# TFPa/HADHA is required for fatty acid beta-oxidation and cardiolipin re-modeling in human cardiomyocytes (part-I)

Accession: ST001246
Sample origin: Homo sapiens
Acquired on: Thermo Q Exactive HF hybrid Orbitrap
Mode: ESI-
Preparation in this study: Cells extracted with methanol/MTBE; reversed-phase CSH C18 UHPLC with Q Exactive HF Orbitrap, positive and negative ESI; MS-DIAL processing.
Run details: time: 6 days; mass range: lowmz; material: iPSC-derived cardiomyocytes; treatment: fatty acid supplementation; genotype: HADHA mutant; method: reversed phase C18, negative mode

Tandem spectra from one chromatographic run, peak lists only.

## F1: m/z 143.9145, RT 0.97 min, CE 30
99.9245 | 1000
143.9146 | 124

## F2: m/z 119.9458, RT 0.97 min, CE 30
119.9229 | 61
119.9462 | 71
120.0193 | 87
120.0554 | 1000

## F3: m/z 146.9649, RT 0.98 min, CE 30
125.1428 | 928
136.3651 | 1000

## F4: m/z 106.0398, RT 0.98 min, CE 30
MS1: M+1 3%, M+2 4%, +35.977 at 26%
106.0399 | 1000

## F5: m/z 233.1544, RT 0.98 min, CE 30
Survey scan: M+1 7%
127.0003 | 18
150.9473 | 6
150.9607 | 5
188.9850 | 19
220.7505 | 7
233.1546 | 1000

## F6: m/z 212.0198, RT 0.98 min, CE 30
92.0493 | 296
136.0424 | 226
141.0005 | 325
146.0965 | 485
148.1122 | 1000
156.0115 | 179

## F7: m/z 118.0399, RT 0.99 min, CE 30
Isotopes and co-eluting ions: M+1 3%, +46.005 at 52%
91.0289 | 228
100.9248 | 433
118.0402 | 1000

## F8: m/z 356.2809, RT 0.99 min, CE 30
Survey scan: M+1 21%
88.8876 | 743
131.0340 | 938
132.9427 | 766
192.0233 | 732
249.9678 | 713
350.1563 | 1000

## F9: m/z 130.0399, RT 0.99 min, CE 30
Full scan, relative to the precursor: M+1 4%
75.6558 | 92
88.4087 | 80
89.0134 | 382
130.0400 | 1000

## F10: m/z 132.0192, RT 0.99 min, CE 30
73.5369 | 207
77.0134 | 1000
91.0291 | 905
120.4069 | 202

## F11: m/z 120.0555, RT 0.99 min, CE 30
79.0289 | 73
120.0556 | 1000

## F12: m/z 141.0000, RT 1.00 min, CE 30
84.1333 | 708
103.4113 | 1000
